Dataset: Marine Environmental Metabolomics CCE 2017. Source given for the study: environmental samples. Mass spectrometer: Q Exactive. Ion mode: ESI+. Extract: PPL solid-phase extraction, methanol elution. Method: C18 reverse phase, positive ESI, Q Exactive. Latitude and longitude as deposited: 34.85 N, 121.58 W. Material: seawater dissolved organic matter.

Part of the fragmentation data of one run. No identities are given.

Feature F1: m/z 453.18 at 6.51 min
strong (>30%): 453.1774
medium (5-30%): 107.0855 109.0648 157.1016 161.0960 191.1065 227.1062 241.1227 269.1174 283.1317 301.1429 315.1214 329.1370 333.1335 343.1538 357.1332 375.1453 447.3461

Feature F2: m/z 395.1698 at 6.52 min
strong (>30%): 215.1071 229.1221 257.1178 271.1324 285.1121 299.1278 317.1385 331.1539 345.1341 349.1659 359.1483 363.1443 377.1597 395.1703
medium (5-30%): 243.1009 243.1383 289.1435 335.1487

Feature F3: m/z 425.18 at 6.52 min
strong (>30%): 171.1174 173.0955 199.1116 227.1075 241.1234 259.0955 269.1176 287.1272 301.1423 315.1218 329.1381 333.1335 347.1494 361.1655 365.1599 375.1447 407.1693 425.1863

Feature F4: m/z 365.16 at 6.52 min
strong (>30%): 157.1011 171.1164 227.1075 241.1228 245.1170 259.1328 269.1169 287.1275 301.1432 301.1795 305.1381 319.1537 329.1409 347.1481 347.1869 365.1591
medium (5-30%): 217.1228 329.1747

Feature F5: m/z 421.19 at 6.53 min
strong (>30%): 403.1759 421.1877
medium (5-30%): 107.0856 183.1169 227.1064 255.1015 255.1378 265.1226 269.1169 269.1533 283.1321 297.1482 325.1438 339.1595 343.1548 357.1700 375.1810 385.1658

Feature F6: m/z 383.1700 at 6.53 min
strong (>30%): 199.1123 203.1071 213.1277 217.1222 227.1061 231.1011 231.1373 245.1173 259.1335 263.1272 273.1116 287.1272 301.1420 305.1378 319.1544 333.1327 347.1494 365.1602

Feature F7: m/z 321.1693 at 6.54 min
strong (>30%): 145.1015 157.1015 159.1169 173.0960 187.1116 201.0913 201.1281 215.1072 219.1021 229.1227 257.1530 261.1107 275.1282 275.1642 285.1479 303.1222 303.1587 321.1702

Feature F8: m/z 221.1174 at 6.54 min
strong (>30%): 85.0285 161.0962 165.0547 203.1067
medium (5-30%): 83.0493 137.0961 163.0755 221.1167
weak (<5%): 105.0699 133.1015 137.0596 146.0727 175.1118 189.0551

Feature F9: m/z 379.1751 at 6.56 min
strong (>30%): 227.1075 241.1229 255.1383 273.1474 283.1321 297.1478 301.1429 315.1588 333.1696 343.1544 361.1656 379.1760
medium (5-30%): 171.1167 199.1111 213.1276 287.1279 301.1070 361.1268

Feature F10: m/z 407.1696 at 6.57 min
strong (>30%): 389.1548 407.1695
medium (5-30%): 100.0997 157.1015 195.1171 227.1065 241.1217 255.1385 269.1176 283.1324 287.1282 311.1270 329.1383 343.1547 347.1501 361.1643 375.1462 389.1983

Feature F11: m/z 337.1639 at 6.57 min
strong (>30%): 145.1011 157.1009 159.1169 171.1167 173.0964 187.1123 203.1070 217.1219 231.1023 231.1376 245.1528 259.1328 273.1483 277.1079 291.1587 301.1429 319.1540 337.1647

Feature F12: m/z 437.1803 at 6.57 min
strong (>30%): 157.1013 215.1072 227.1066 229.1227 243.1380 253.1221 267.1374 271.1328 299.1277 313.1428 327.1229 327.1588 331.1541 341.1381 359.1500 373.1648 405.1578 419.1687

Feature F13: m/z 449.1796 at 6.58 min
strong (>30%): 135.0804 143.0858 161.0959 163.0752 189.0910 269.1195 283.1328 297.1487 325.1426 339.1598 353.1376 371.1494 385.1643 403.1750 417.1562 431.1671 431.2207 447.3468

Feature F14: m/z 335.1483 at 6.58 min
strong (>30%): 119.0856 121.0648 167.0707 229.1225 243.1377 271.1330 289.1431 317.1384 317.1750 335.1475
medium (5-30%): 159.1171 173.0963 175.1113 215.1064 257.1175 271.1669 275.1276 299.1635

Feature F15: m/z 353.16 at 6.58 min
strong (>30%): 173.0964 187.1116 201.1278 215.1068 229.1225 233.1174 247.1320 257.1165 261.1114 275.1276 289.1432 303.1223 307.1543 317.1378 321.1337 335.1483 335.1854 353.1568

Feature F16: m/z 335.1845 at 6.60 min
strong (>30%): 335.1852
medium (5-30%): 81.0701 105.0699 107.0853 109.0648 119.0855 121.0648 157.1013 159.0806 167.0704 171.1166 201.1269 229.1224 257.1169 271.1324 289.1438 317.1383 317.1750

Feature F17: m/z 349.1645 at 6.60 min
strong (>30%): 243.1379 271.1324 285.1483 303.1589 331.1543 349.1650
medium (5-30%): 145.1008 157.1015 171.1168 187.1118 197.1325 201.0908 215.1070 225.1275 229.1221 257.1527 289.1435 313.1427

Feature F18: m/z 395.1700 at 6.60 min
strong (>30%): 173.0959 211.1118 215.1072 229.1232 243.1382 257.1183 271.1324 285.1475 299.1271 317.1384 331.1537 349.1658 363.1459 377.1589 395.1698
medium (5-30%): 171.1169 285.1120 359.1489

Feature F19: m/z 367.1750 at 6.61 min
strong (>30%): 145.1015 173.0959 187.1120 201.0910 215.1074 219.1026 229.1218 243.1378 247.0953 261.1116 271.1328 289.1071 289.1430 303.1584 307.1536 331.1535 335.1125 349.1650

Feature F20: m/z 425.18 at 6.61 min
strong (>30%): 187.1114 215.1069 227.1068 231.1010 241.1215 255.1380 269.1176 273.1120 287.1271 301.1430 315.1219 319.1547 329.1391 333.1334 347.1499 357.1342 375.1437 407.1708

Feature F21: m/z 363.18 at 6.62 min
strong (>30%): 171.1168 229.1223 239.1430 243.1381 257.1159 257.1538 271.1683 285.1121 285.1480 299.1634 303.1231 303.1544 317.1750 327.1591 331.1170 345.1325 345.1699 363.1812

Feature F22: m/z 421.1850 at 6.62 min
strong (>30%): 239.1064 241.1226 253.1226 257.1164 257.1533 271.1333 285.1124 285.1477 299.1279 299.1631 327.1223 327.1596 331.1548 345.1331 359.1869 387.1822 391.1335 405.1931

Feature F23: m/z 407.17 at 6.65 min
strong (>30%): 407.1687
medium (5-30%): 241.1231 251.1064 255.1372 269.1168 283.1326 287.1274 301.1426 311.1275 329.1381 343.1583 343.1879 347.1493 361.1649 371.1888 375.1457 389.1552 389.2031

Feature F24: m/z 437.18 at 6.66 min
strong (>30%): 107.0856 215.1071 239.1068 253.1228 267.1381 281.1166 285.1123 299.1281 313.1428 317.1392 327.1209 327.1598 345.1331 359.1490 387.1425 391.1763 405.1578 419.1669

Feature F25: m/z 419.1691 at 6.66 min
strong (>30%): 419.1717
medium (5-30%): 109.0655 119.0860 157.1021 225.1281 253.1228 267.1396 281.1188 299.1296 309.1497 313.1459 341.1411 355.1554 355.1931 373.1664 387.1475 401.1605 401.2054

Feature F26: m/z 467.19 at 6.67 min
strong (>30%): 159.0808 161.0960 177.0909 241.1223 269.1172 283.1325 297.1115 311.1270 315.1213 325.1433 329.1374 357.1317 371.1487 389.1594 407.1690 417.1566 435.1694 447.3468

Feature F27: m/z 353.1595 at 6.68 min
strong (>30%): 173.0963 187.1120 215.1069 229.1222 233.1176 243.1012 243.1382 247.1329 257.1162 261.1122 275.1275 289.1427 293.1388 303.1223 307.1536 317.1385 335.1490 353.1602

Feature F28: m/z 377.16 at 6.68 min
strong (>30%): 377.1584
medium (5-30%): 199.1116 211.1123 215.1070 225.1277 239.1434 243.1388 257.1166 267.1379 271.1328 285.1486 299.1274 313.1428 313.1796 317.1372 331.1533 359.1486 359.1868

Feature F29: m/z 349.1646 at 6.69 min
strong (>30%): 215.1069 225.1278 229.1228 243.1375 257.1529 271.1324 285.1483 289.1439 303.1585 331.1540 349.1645
medium (5-30%): 171.1167 187.1117 201.0908 211.1124 257.1171 313.1427 331.1889

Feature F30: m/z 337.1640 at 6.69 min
strong (>30%): 171.1166 173.0965 203.1069 213.1279 217.0862 217.1218 231.1022 231.1385 245.1538 259.0959 259.1323 273.1482 277.1075 277.1418 291.1592 301.1425 319.1543 337.1649

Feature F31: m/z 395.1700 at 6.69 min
strong (>30%): 257.1175 271.1331 285.1124 289.1430 299.1273 317.1389 363.1463 377.1585 395.1700
medium (5-30%): 171.1172 211.1119 215.1084 229.1218 243.1374 285.1488 345.1347 349.1649 359.1481

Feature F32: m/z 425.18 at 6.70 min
strong (>30%): 173.0960 203.1069 227.1068 241.1230 259.1329 269.1169 287.1277 301.1427 315.1230 319.1546 329.1380 333.1338 347.1121 347.1497 375.1442 389.1573 407.1664 425.1828

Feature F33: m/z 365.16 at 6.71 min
strong (>30%): 227.1061 241.1221 245.1153 259.1316 287.1273 301.1430 301.1792 305.1382 319.1539 329.1747 347.1488 347.1861 365.1586
medium (5-30%): 157.1010 171.1173 199.1119 231.1385 255.1382

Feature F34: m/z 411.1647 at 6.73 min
strong (>30%): 215.1065 227.1083 231.1017 245.1172 255.1027 259.0961 287.1276 287.1646 301.1061 305.1389 315.1590 333.1329 347.1867 375.1808 379.1385 411.1694
medium (5-30%): 273.1123 393.1537

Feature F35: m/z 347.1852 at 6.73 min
strong (>30%): 161.0956 173.1325 185.1328 199.1116 201.1275 217.1585 227.1068 229.1223 241.1227 241.1588 269.1536 283.1693 287.1280 287.1642 301.1795 311.1635 329.1750 347.1865

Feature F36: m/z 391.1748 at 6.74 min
strong (>30%): 149.0235 391.1755
medium (5-30%): 157.1016 225.1273 253.1224 267.1378 281.1535 285.1116 285.1486 299.1643 313.1431 327.1593 331.1544 341.1396 345.1703 355.1555 373.1627 373.2028

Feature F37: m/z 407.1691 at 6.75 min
strong (>30%): 407.1693
medium (5-30%): 227.1075 241.1224 255.1385 269.1173 283.1326 301.1432 311.1639 315.1265 315.1575 329.1382 329.1753 343.1910 347.1500 357.1331 361.1652 375.1452 389.1552

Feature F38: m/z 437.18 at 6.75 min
strong (>30%): 107.0857 211.1118 215.1068 229.1227 257.1177 267.1373 271.1322 281.1167 299.1276 313.1434 327.1223 331.1537 341.1393 345.1331 359.1469 387.1437 405.1569 419.1636

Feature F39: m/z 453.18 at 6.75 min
strong (>30%): 453.1741
medium (5-30%): 109.0646 147.0807 167.0704 187.1112 227.1068 255.1384 269.1168 273.1121 283.1327 287.1276 297.1113 315.1230 325.1431 357.1330 375.1434 421.1472 447.3474

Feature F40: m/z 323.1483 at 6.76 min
strong (>30%): 157.1018 161.0962 171.1164 175.1115 199.1125 203.1065 217.1228 231.1009 231.1372 245.1170 249.1112 259.1334 263.1270 277.1435 291.1247 305.1378 305.1745 323.1483

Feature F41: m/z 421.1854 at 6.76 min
strong (>30%): 325.1430 357.1696 421.1885
medium (5-30%): 119.0853 121.1011 157.1013 209.1328 227.1070 237.1274 241.1223 255.1379 297.1479 301.1427 343.1542 375.1795 385.1631 389.1656 403.1765

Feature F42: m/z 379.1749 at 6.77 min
strong (>30%): 241.1225 273.1483 283.1323 301.1428 315.1587 333.1696 347.1505 361.1647 379.1754
medium (5-30%): 157.1014 171.1172 173.0961 213.1278 255.1384 287.1277 319.1547 329.1383 343.1544

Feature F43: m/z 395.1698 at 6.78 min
strong (>30%): 213.1273 215.1068 229.1223 239.1071 243.1384 257.1166 271.1323 275.1281 285.1120 289.1434 299.1275 303.1216 317.1387 331.1537 345.1329 359.1478 363.1440 377.1572

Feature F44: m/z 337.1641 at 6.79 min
strong (>30%): 145.1009 171.1170 189.0905 199.1127 213.1276 217.1230 231.1009 231.1378 245.1174 245.1533 259.1330 273.1485 291.1588 301.1431 319.1538 337.1642
medium (5-30%): 157.1015 185.1325

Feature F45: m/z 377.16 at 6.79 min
strong (>30%): 377.1585
medium (5-30%): 211.1124 225.1276 239.1081 253.1222 257.1169 271.1328 285.1484 299.1273 299.1627 313.1425 313.1791 317.1383 331.1537 341.1754 345.1353 359.1478 359.1866

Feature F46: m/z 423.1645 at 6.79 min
strong (>30%): 423.1626
medium (5-30%): 173.0960 189.0910 225.1276 257.1167 267.1380 285.1120 299.1271 313.1054 313.1431 327.1207 345.1332 359.1878 363.1442 387.1802 391.1346 405.1525 405.1903

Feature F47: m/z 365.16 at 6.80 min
strong (>30%): 259.1322 287.1279 301.1429 319.1544 347.1484 347.1836 365.1589
medium (5-30%): 157.1017 199.1114 217.1234 227.1067 241.1224 245.1171 287.1633 301.1794 305.1379 329.1743 333.1329

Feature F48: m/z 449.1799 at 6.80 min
strong (>30%): 449.1864
medium (5-30%): 107.0856 173.0962 197.0959 211.1124 213.0906 255.1373 293.1173 297.1487 311.1273 325.1437 353.1760 371.1498 385.1637 413.1986 417.1558 431.1680 431.2140

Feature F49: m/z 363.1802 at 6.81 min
strong (>30%): 257.1166 257.1537 271.1325 285.1483 299.1635 303.1586 317.1745 327.1588 345.1702 363.1807
medium (5-30%): 157.1013 171.1164 183.1164 229.1223 239.1432 243.1014 243.1382 281.1534

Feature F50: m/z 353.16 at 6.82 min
strong (>30%): 145.1009 159.1171 173.0966 187.1117 201.0913 215.1072 229.1229 233.1166 243.1015 247.1322 261.1103 275.1275 289.1432 293.1380 303.1221 307.1537 335.1483 353.1600

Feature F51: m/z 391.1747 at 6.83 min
strong (>30%): 149.0235 391.1747
medium (5-30%): 211.1133 225.1276 253.1222 267.1377 271.1324 281.1534 285.1488 299.1277 313.1431 327.1597 331.1515 345.1713 355.1539 355.1907 359.1498 373.1632

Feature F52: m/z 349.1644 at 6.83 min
strong (>30%): 81.0700 229.1224 243.1376 257.1523 271.1327 285.1485 289.1441 303.1583 331.1542 349.1651
medium (5-30%): 119.0858 157.1012 171.1170 173.0962 197.1323 201.0915 225.1292 243.1018

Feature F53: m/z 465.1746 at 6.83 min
strong (>30%): 465.1727
medium (5-30%): 107.0855 109.0648 133.1012 145.1006 199.1120 225.1281 253.1223 281.1545 295.1323 299.1271 309.1469 313.1430 327.1602 359.1475 387.1809 433.1496 447.3471

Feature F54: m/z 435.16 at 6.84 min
strong (>30%): 435.1604
medium (5-30%): 119.0851 133.1001 255.1364 269.1161 279.1357 283.1317 297.1463 311.1628 329.1365 339.1576 357.1317 371.1834 375.1402 399.1789 403.1357 417.1501 417.1979

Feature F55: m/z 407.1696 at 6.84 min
strong (>30%): 407.1687
medium (5-30%): 211.1119 227.1076 241.1234 255.1379 269.1187 269.1515 283.1323 301.1420 311.1274 315.1229 329.1383 343.1541 343.1909 347.1502 375.1422 389.1554 389.2029

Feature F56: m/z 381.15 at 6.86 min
strong (>30%): 215.1073 229.1225 303.1226 303.1588 317.1752 363.1837 381.1524
medium (5-30%): 171.1169 243.1016 243.1382 257.1176 257.1541 261.1096 285.1485 289.1056 321.1337 349.1281 363.1399

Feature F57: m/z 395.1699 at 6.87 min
strong (>30%): 201.0906 215.1071 229.1220 239.1078 257.1174 271.1326 285.1121 289.1435 299.1277 303.1229 317.1382 331.1541 345.1331 363.1453 377.1567 395.1749
medium (5-30%): 243.1019 275.1278

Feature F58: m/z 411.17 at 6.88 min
strong (>30%): 199.1121 213.0911 227.1068 231.1015 241.1225 245.1167 259.1326 273.1119 287.1273 301.1068 301.1426 315.1216 333.1321 393.1914 411.1659
medium (5-30%): 173.0963 259.0958 291.1223

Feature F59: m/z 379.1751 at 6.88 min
strong (>30%): 241.1236 255.1382 259.1322 273.1482 283.1319 301.1425 315.1585 319.1539 333.1694 347.1496 361.1655 379.1747
medium (5-30%): 171.1171 173.0960 199.1115 213.0921 213.1279 215.1073

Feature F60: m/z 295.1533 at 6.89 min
strong (>30%): 97.0284 111.0441 121.1012 161.1325 173.0961 175.1118 189.1270 191.1064 207.1374 217.1224 231.1378 249.1476 259.1326 277.1430 295.1524
medium (5-30%): 163.1117 175.0751 213.1269
